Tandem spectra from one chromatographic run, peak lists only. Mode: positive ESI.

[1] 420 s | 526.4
70.7(100)
71.7(6)
84.6(6)
84.6(6)
86.6(8)
183.0(7)
210.9(9)
216.9(28)
314.1(66)
315.1(9)

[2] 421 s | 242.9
56.8(5)
69.7(13)
70.7(17)
84.6(91)
86.6(100)
87.6(6)
129.2(22)
196.9(28)

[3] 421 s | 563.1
70.7(15)
86.6(15)
202.9(7)
216.9(100)
217.9(11)
230.8(41)

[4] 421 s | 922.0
70.7(52)
84.6(7)
214.9(100)
215.9(12)
456.3(24)
457.3(7)

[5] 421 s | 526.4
70.7(100)
84.6(6)
86.6(8)
183.0(8)
210.9(10)
216.9(31)
314.1(61)
315.1(11)

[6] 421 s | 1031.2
70.7(32)
86.6(13)
140.2(4)
202.9(20)
216.9(100)
217.9(9)
230.8(8)
344.2(6)
563.1(22)
564.1(6)

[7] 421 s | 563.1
70.7(20)
74.7(4)
86.6(18)
140.2(4)
202.9(8)
216.9(100)
217.9(15)
230.8(57)
231.8(5)
330.2(4)

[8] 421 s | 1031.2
70.7(34)
86.6(13)
140.2(5)
202.9(17)
216.9(100)
217.9(9)
230.8(9)
344.2(6)
563.1(21)
564.1(5)

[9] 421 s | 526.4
70.7(100)
71.7(5)
84.6(5)
86.6(8)
98.5(5)
183.0(8)
210.9(12)
216.9(31)
314.1(56)
315.1(9)

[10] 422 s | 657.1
70.7(100)
84.6(20)
86.6(17)
207.9(11)
214.9(12)
216.9(15)
314.1(67)
339.2(16)
638.7(18)
657.1(17)

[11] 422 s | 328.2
70.7(43)
71.7(5)
72.7(45)
86.6(85)
116.3(100)
117.3(6)
184.0(5)
185.0(87)
186.0(8)
212.9(12)

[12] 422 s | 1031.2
70.7(28)
86.6(12)
140.2(6)
202.9(20)
216.9(100)
217.9(11)
230.8(10)
344.2(7)
563.1(24)
564.1(8)

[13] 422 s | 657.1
70.7(100)
83.6(13)
86.6(17)
181.0(12)
214.9(10)
216.9(19)
314.1(60)
315.1(11)
638.7(15)
657.1(16)

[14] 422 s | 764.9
70.7(100)
86.6(8)
157.1(26)
185.0(16)
198.9(7)
214.9(8)
411.8(11)
526.4(18)
642.7(7)
764.9(34)

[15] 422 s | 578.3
70.7(100)
84.6(12)
110.4(9)
120.3(47)
216.9(34)
225.9(7)
244.9(21)
331.1(14)
429.0(27)
578.3(14)

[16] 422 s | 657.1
70.7(80)
86.6(15)
210.9(11)
214.9(11)
216.9(20)
225.9(12)
314.1(100)
339.2(20)
638.7(23)
657.1(31)

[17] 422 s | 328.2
55.8(11)
69.7(9)
70.7(69)
71.7(8)
72.7(62)
84.6(7)
86.6(100)
116.3(71)
185.0(56)
186.0(6)

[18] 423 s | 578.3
70.7(100)
84.6(10)
110.4(7)
120.3(51)
216.9(37)
225.9(7)
244.9(33)
331.1(13)
429.0(27)
578.3(14)

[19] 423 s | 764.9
60.8(13)
70.7(100)
157.1(43)
185.0(29)
214.9(12)
411.8(12)
526.4(15)
576.3(10)
675.5(10)
764.9(42)

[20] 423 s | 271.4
56.8(14)
69.7(9)
70.7(100)
72.7(20)
86.6(32)
98.5(8)
105.4(9)
110.4(8)
120.3(8)
130.2(10)

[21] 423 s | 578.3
70.7(100)
71.7(6)
115.4(7)
120.3(45)
216.9(27)
225.9(6)
244.9(28)
331.1(13)
429.0(20)
578.3(11)

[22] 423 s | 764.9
70.7(100)
86.6(16)
157.1(28)
185.0(29)
198.9(10)
214.9(12)
411.8(8)
526.4(16)
576.3(8)
764.9(45)

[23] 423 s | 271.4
56.8(31)
64.7(13)
70.7(100)
84.6(31)
84.6(18)
86.6(33)
98.5(15)
110.4(21)
125.3(15)
137.1(15)

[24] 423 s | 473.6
70.7(100)
86.6(19)
127.3(12)
155.1(10)
169.1(30)
196.9(16)
253.9(10)
267.9(7)
302.0(11)
339.3(7)

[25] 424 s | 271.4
51.8(13)
56.8(29)
58.8(12)
70.7(100)
77.6(18)
84.6(19)
84.6(27)
86.6(69)
110.4(22)
130.2(17)

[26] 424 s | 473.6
70.7(100)
72.7(9)
84.6(8)
86.6(28)
127.3(14)
155.1(10)
169.1(27)
196.9(18)
225.9(7)
302.0(18)

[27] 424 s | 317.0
55.8(18)
70.7(54)
72.7(100)
84.6(82)
86.6(29)
102.4(56)
130.2(87)
142.2(68)
148.1(57)
173.0(30)

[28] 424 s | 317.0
70.7(29)
72.7(74)
84.6(76)
86.6(33)
102.4(32)
130.2(79)
142.2(100)
148.1(71)
159.1(23)
173.0(28)

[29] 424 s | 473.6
70.7(100)
86.6(31)
130.2(8)
147.1(11)
169.1(27)
183.0(11)
196.9(19)
210.9(11)
267.9(9)
302.0(13)

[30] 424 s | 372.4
70.7(22)
84.6(100)
84.6(16)
86.6(86)
102.4(38)
130.2(37)
141.2(10)
148.1(72)
196.9(79)
197.9(7)

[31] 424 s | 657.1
70.7(70)
84.6(9)
86.6(15)
207.9(11)
216.9(18)
314.1(100)
315.1(12)
339.2(15)
638.7(19)
657.1(28)

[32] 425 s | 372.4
70.7(17)
72.7(10)
84.6(100)
86.6(69)
102.4(36)
130.2(25)
148.1(74)
196.9(82)
197.9(12)
224.9(7)

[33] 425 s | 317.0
55.8(18)
70.7(53)
72.7(66)
84.6(50)
86.6(20)
102.4(50)
130.2(60)
142.2(100)
148.1(50)
173.0(23)

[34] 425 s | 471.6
70.7(100)
86.6(37)
130.2(15)
147.1(22)
169.1(8)
183.0(28)
210.9(38)
259.9(10)
357.3(19)
471.6(13)

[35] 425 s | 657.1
70.7(71)
86.6(17)
210.9(12)
216.9(18)
225.9(13)
314.1(100)
315.1(14)
339.2(15)
638.7(22)
657.1(28)

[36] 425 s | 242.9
56.8(9)
69.7(5)
70.7(14)
84.6(79)
86.6(100)
87.6(5)
120.3(6)
129.2(6)
196.9(28)
224.9(9)

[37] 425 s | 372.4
56.8(9)
70.7(14)
84.6(100)
84.6(5)
86.6(67)
102.4(40)
130.2(29)
148.1(82)
196.9(69)
197.9(8)

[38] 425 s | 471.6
70.7(100)
84.6(10)
86.6(48)
130.2(9)
147.1(29)
169.1(12)
183.0(37)
210.9(52)
357.3(32)
471.6(11)

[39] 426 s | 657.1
70.7(56)
86.6(13)
207.9(10)
216.9(17)
225.9(11)
314.1(100)
315.1(15)
339.2(13)
638.7(23)
657.1(28)

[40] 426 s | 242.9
70.7(13)
84.6(72)
86.6(100)
120.3(6)
129.2(7)
196.9(31)

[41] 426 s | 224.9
70.7(16)
84.6(50)
84.6(14)
85.6(13)
86.6(100)
130.2(10)
131.2(12)
140.1(11)
185.9(11)
197.0(16)

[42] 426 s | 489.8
70.7(100)
86.6(12)
120.3(49)
130.2(15)
147.1(13)
216.9(29)
243.9(25)
244.9(26)
341.2(24)
342.2(6)

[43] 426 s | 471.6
70.7(100)
84.6(8)
86.6(51)
130.2(15)
147.1(27)
183.0(32)
210.9(45)
259.9(8)
357.3(25)
471.6(12)

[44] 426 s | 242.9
70.7(4)
84.6(54)
86.6(100)
87.6(4)
129.2(6)
196.9(30)
197.9(5)
224.9(5)

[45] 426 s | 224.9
70.7(22)
84.6(100)
86.6(82)
93.5(12)
97.5(11)
97.5(12)
112.3(20)
113.4(12)
185.9(21)
196.9(13)

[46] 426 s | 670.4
70.7(62)
86.6(81)
119.3(7)
136.2(33)
183.0(8)
200.9(11)
202.9(100)
203.9(10)
228.9(19)
300.0(49)

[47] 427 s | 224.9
70.7(12)
84.6(80)
86.6(100)
87.6(8)
130.2(7)
131.2(9)
140.1(9)
185.9(13)
196.9(10)
203.8(8)

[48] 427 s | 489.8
70.7(100)
84.6(8)
120.3(35)
130.2(9)
147.1(8)
216.9(27)
243.9(19)
244.9(21)
245.9(6)
341.2(22)

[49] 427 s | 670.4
70.7(51)
84.6(9)
86.6(71)
110.4(11)
136.2(34)
202.9(100)
203.9(11)
228.9(27)
300.0(41)
436.1(13)

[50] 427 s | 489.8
70.7(100)
86.6(10)
120.3(48)
130.2(8)
147.1(9)
216.9(55)
243.9(35)
244.9(45)
341.2(25)
489.8(7)

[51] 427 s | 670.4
70.7(51)
84.6(7)
86.6(68)
136.2(37)
200.9(10)
202.9(100)
203.9(7)
228.9(21)
300.0(38)
436.1(12)

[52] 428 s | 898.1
70.7(100)
84.6(15)
102.4(21)
126.3(24)
198.9(17)
226.9(17)
658.1(21)
675.5(69)
676.5(18)
898.1(16)

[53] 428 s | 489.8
70.7(100)
86.6(9)
120.3(44)
130.2(9)
147.1(11)
216.9(57)
217.9(8)
243.9(37)
244.9(39)
341.2(23)

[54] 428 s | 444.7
70.7(100)
74.7(9)
84.6(26)
86.6(45)
87.6(13)
102.4(27)
120.3(12)
126.3(14)
171.0(13)
324.1(16)

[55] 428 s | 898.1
70.7(100)
86.6(10)
98.5(13)
102.4(15)
126.3(16)
198.9(20)
658.1(13)
675.5(55)
676.5(17)
898.1(15)

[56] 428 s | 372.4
70.7(14)
72.7(10)
84.6(100)
85.6(8)
86.6(60)
102.4(45)
129.3(12)
130.2(31)
148.1(65)
196.9(44)

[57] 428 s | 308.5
56.8(13)
70.7(100)
72.7(14)
77.6(18)
83.6(20)
84.6(40)
86.6(23)
105.4(19)
129.3(13)
180.0(13)

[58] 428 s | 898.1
70.7(100)
86.6(12)
102.4(15)
126.3(17)
198.9(28)
226.9(19)
658.1(20)
675.5(80)
676.5(29)
898.1(29)

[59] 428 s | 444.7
70.7(100)
74.7(13)
84.6(26)
86.6(37)
87.6(17)
98.5(14)
102.4(30)
120.3(17)
171.0(14)
226.9(16)

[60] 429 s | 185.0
57.8(4)
69.7(14)
72.7(11)
86.6(100)
112.4(23)
114.4(13)
140.2(7)
157.1(5)
185.0(10)

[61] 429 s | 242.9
70.7(25)
84.6(43)
86.6(100)
103.4(5)
120.3(11)
130.2(11)
130.2(8)
196.9(27)

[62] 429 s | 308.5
56.8(13)
70.7(100)
77.6(11)
84.6(34)
84.6(20)
86.6(27)
93.5(10)
102.4(11)
105.4(25)
120.3(14)

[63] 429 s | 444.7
70.7(100)
84.6(20)
86.6(66)
87.6(29)
102.4(31)
120.3(41)
126.3(21)
171.0(21)
188.9(20)
216.9(20)

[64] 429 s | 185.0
69.7(10)
72.7(21)
86.6(100)
97.5(5)
112.4(28)
114.4(8)
128.2(7)
140.2(7)
157.1(6)
185.0(6)

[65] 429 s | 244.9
69.7(9)
70.7(26)
84.6(12)
86.6(100)
87.6(7)
120.3(8)
130.2(6)

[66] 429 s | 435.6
60.8(11)
69.7(8)
70.7(100)
72.7(13)
84.6(22)
84.6(8)
86.6(34)
110.4(14)
120.3(9)
166.0(13)

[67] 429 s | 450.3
70.7(100)
71.7(6)
72.7(15)
84.6(4)
86.6(8)
120.3(4)
143.2(14)
278.9(49)
279.9(11)

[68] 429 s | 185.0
69.7(8)
72.7(10)
86.6(100)
112.4(31)
114.4(13)
140.2(9)
157.1(10)
185.0(14)

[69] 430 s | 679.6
70.7(100)
72.7(12)
130.2(13)
136.2(10)
147.1(12)
243.9(93)
244.9(11)
260.9(9)
267.9(11)
506.0(30)

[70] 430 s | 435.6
69.7(9)
70.7(100)
72.7(30)
84.6(21)
84.6(25)
86.6(32)
102.4(12)
110.4(14)
120.3(14)
129.3(12)

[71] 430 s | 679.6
70.7(27)
130.2(5)
147.1(7)
232.9(7)
243.9(100)
244.9(8)
260.9(7)
267.9(6)
506.0(14)

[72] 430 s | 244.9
69.7(13)
70.7(24)
84.6(10)
86.6(100)
87.6(4)
120.3(10)
130.2(8)
157.6(5)

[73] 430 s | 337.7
55.8(5)
70.7(100)
72.7(42)
84.6(7)
130.2(11)
136.2(7)
143.2(13)
147.1(10)
232.9(4)
243.9(5)

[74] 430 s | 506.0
70.7(100)
72.7(8)
84.6(7)
84.6(12)
86.6(27)
110.4(7)
120.3(10)
130.2(7)
228.9(16)
243.9(41)

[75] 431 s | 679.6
70.7(26)
130.2(4)
147.1(6)
232.9(8)
243.9(100)
244.9(11)
260.9(8)
267.9(7)
506.0(8)

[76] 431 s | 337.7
55.8(5)
70.7(100)
72.7(36)
84.6(8)
130.2(9)
136.2(8)
143.2(15)
147.1(12)
232.9(5)
243.9(5)

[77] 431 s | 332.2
69.7(12)
72.7(9)
74.7(30)
86.6(100)
87.6(10)
118.3(12)
142.2(8)
187.0(28)
200.9(10)
218.9(35)

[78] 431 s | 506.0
70.7(100)
72.7(12)
84.6(12)
84.6(9)
86.6(21)
110.4(11)
130.2(11)
136.2(11)
228.9(9)
243.9(50)

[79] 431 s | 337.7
70.7(100)
72.7(45)
84.6(8)
91.5(4)
130.2(10)
136.2(9)
143.2(18)
147.1(15)
232.9(6)
243.9(7)

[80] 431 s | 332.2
69.7(8)
74.7(28)
86.6(100)
87.6(5)
118.3(6)
142.2(9)
173.0(6)
187.0(19)
214.9(7)
218.9(28)

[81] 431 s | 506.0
70.7(100)
84.6(7)
86.6(14)
88.5(7)
147.1(10)
228.9(17)
232.9(9)
243.9(70)
244.9(10)
260.9(7)

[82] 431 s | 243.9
56.8(8)
69.7(10)
70.7(50)
84.6(25)
84.6(8)
86.6(100)
120.3(16)
130.2(15)
149.1(7)
196.9(9)

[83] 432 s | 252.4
69.7(27)
70.7(63)
84.6(26)
84.6(23)
85.6(100)
86.6(39)
109.4(23)
115.3(15)
120.3(28)
127.2(16)

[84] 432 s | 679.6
70.7(33)
130.2(6)
143.2(4)
147.1(9)
232.9(11)
243.9(100)
244.9(17)
260.9(12)
267.9(11)
506.0(10)

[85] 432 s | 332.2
69.7(12)
72.7(10)
74.7(28)
86.6(100)
118.3(9)
142.2(8)
173.0(9)
187.0(26)
200.9(6)
218.9(33)

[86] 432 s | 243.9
70.7(7)
70.7(84)
84.6(37)
86.6(100)
102.4(8)
120.3(31)
121.3(13)
130.2(19)
157.6(14)
227.9(10)

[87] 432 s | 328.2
55.8(4)
70.7(100)
71.7(6)
72.7(15)
84.6(6)
86.6(14)
116.3(7)
185.0(6)
214.9(5)
228.9(26)

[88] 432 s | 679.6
70.7(38)
130.2(7)
143.2(5)
147.1(10)
232.9(12)
243.9(100)
244.9(17)
260.9(12)
267.9(12)
506.0(12)

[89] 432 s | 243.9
70.7(100)
72.7(9)
84.6(44)
84.6(12)
86.6(65)
120.3(33)
121.3(8)
130.2(34)
157.6(11)
216.9(14)

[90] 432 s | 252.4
55.8(50)
57.7(24)
70.7(100)
85.6(79)
91.5(23)
97.5(34)
107.4(25)
121.3(35)
145.1(45)
153.6(27)

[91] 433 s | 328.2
70.7(100)
72.7(17)
84.6(5)
86.6(10)
116.3(4)
214.9(5)
228.9(31)
229.9(5)

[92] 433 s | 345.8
55.8(14)
70.7(7)
70.7(100)
71.7(7)
72.7(49)
84.6(7)
86.6(53)
110.4(24)
156.1(27)
211.9(10)

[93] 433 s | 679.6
70.7(38)
130.2(7)
143.2(5)
147.1(9)
232.9(13)
243.9(100)
244.9(18)
260.9(14)
267.9(13)
506.0(11)

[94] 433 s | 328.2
70.7(100)
72.7(18)
84.6(7)
86.6(8)
169.1(5)
183.0(4)
228.9(35)
229.9(5)

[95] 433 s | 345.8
55.8(19)
69.7(13)
70.7(100)
72.7(78)
84.6(12)
86.6(83)
89.6(14)
110.4(25)
156.1(34)
211.9(11)

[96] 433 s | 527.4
70.7(58)
86.6(36)
110.4(100)
210.9(8)
216.9(14)
226.9(24)
314.1(33)
315.1(8)
437.0(6)
527.4(17)

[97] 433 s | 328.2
70.7(100)
72.7(20)
84.6(5)
86.6(17)
116.3(7)
169.1(7)
183.0(7)
196.9(5)
228.9(74)
229.9(8)

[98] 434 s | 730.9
70.7(100)
74.7(20)
120.3(36)
129.2(13)
157.1(17)
171.0(13)
185.0(14)
216.9(18)
429.0(15)
438.1(54)

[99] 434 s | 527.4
70.7(46)
86.6(28)
110.4(100)
210.9(10)
216.9(12)
226.9(26)
314.1(33)
315.1(7)
437.0(8)
527.4(20)

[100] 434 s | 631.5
70.7(100)
86.6(23)
169.1(13)
183.0(16)
196.9(15)
216.9(31)
312.1(13)
318.1(13)
411.9(22)
631.5(25)

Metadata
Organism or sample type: Pseudomonas aeruginosa
MS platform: timsTOF Pro
Study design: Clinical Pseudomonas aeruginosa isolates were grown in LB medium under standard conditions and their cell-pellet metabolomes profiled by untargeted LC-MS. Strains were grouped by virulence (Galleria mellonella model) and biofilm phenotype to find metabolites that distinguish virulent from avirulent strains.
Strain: isolate MHH16050
Method: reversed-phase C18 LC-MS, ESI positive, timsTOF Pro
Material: bacterial cell pellet
Extract: methanol
Medium: LB medium
Time: grown to OD600 about 2
Project: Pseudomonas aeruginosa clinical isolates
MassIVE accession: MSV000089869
